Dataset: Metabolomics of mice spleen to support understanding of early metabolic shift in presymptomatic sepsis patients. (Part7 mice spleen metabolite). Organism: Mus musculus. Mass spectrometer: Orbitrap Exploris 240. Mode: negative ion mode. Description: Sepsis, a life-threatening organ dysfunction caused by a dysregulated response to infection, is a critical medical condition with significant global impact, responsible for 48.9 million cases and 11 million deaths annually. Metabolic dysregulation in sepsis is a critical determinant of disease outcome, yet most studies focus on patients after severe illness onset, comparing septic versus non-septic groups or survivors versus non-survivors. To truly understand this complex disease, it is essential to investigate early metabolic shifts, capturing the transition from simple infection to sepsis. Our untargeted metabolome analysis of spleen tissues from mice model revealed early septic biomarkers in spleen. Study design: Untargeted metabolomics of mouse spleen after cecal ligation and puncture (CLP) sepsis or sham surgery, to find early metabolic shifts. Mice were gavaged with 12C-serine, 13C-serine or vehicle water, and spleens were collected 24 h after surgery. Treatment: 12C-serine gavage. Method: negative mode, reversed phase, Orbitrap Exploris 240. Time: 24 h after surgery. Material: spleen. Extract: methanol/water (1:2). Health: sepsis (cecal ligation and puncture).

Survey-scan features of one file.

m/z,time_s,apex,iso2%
474.781,863,3.8e4,-
330.899,863,3.7e4,-
550.799,864,4.2e4,-
147.935,864,4.1e4,-
542.180,864,4.0e4,-
473.190,865,8.1e4,-
440.156,865,7.6e4,-
446.103,865,6.9e4,-
575.125,865,5.4e4,-
156.895,865,4.5e4,-
141.936,865,3.7e4,-
450.184,865,1.4e5,-
444.106,865,7.2e4,-
327.831,865,4.2e4,-
538.801,865,4.1e4,-
544.819,866,4.2e4,-
425.170,867,2.5e5,-
383.190,867,2.4e5,-
402.164,867,1.9e5,32
454.135,867,1.6e5,-
200.859,867,1.5e5,-
183.856,867,1.3e5,-
102.932,867,9.3e4,-
171.947,867,7.0e4,-
235.827,867,6.3e4,-
201.867,867,6.2e4,-
397.138,867,5.6e4,-
452.181,867,5.5e4,-
410.198,867,5.1e4,-
284.878,867,4.9e4,-
136.892,867,4.9e4,-
195.855,867,4.7e4,-
538.187,867,4.4e4,-
244.884,867,4.3e4,-
541.824,867,3.7e4,-
433.872,867,3.7e4,-
460.213,867,1.8e5,-
712.459,867,6.1e4,-
124.891,867,4.8e4,-
184.890,867,4.3e4,-
175.962,867,4.1e4,-
350.858,867,3.8e4,-
419.240,867,3.8e4,-
219.951,868,1.3e5,-
470.198,868,8.8e4,41
487.170,868,7.6e4,-
633.166,868,6.3e4,-
503.156,868,5.7e4,-
445.239,868,5.6e4,-
442.152,868,4.7e4,-
349.866,868,4.4e4,-
500.156,868,3.7e4,-
264.889,868,3.6e4,-
456.131,869,9.4e4,-
464.164,869,2.2e5,38
414.196,869,4.7e4,-
136.906,869,4.5e4,-
501.155,869,4.3e4,-
228.897,869,4.1e4,-
142.929,871,4.6e4,-
598.854,871,4.6e4,-
270.971,871,3.7e4,-
233.890,872,4.6e4,-
464.803,873,3.8e4,-
246.908,873,3.7e4,-
102.934,873,8.5e4,-
489.826,875,3.7e4,-
306.925,876,4.0e4,-
582.882,876,3.9e4,-
250.884,876,3.8e4,-
235.827,876,3.8e4,-
225.799,877,4.6e4,-
793.692,877,4.4e4,-
136.892,877,4.0e4,-
115.957,877,3.8e4,-
284.878,877,3.7e4,-
278.890,877,4.5e4,-
297.925,877,4.2e4,-
204.974,877,4.0e4,-
669.750,879,3.9e4,-
224.909,879,3.8e4,-
349.903,879,4.4e4,-
598.854,879,4.1e4,-
778.711,879,3.8e4,-
223.902,880,1.3e5,-
619.767,880,4.7e4,-
119.033,880,3.8e4,-
244.884,881,3.8e4,-
463.891,881,4.3e4,-
159.887,881,4.0e4,-
462.878,882,7.1e4,-
130.984,882,3.8e4,-
191.843,883,4.0e4,-
218.868,883,3.7e4,-
304.915,884,5.9e4,-
450.843,885,3.7e4,-
527.808,886,4.0e4,-
290.890,887,4.8e4,-
425.170,887,4.0e4,-
182.902,887,4.0e4,-
222.841,887,3.9e4,-
462.878,889,6.2e4,-
747.692,889,4.5e4,-
474.781,889,3.8e4,-
616.768,889,4.1e4,-
136.872,889,3.9e4,-
219.950,890,1.2e5,-
175.961,890,6.1e4,-
541.824,892,4.2e4,-
186.934,893,4.0e4,-
754.739,893,3.9e4,-
319.889,894,3.7e4,-
610.810,894,4.3e4,-
754.077,895,4.5e4,-
308.864,896,4.1e4,-
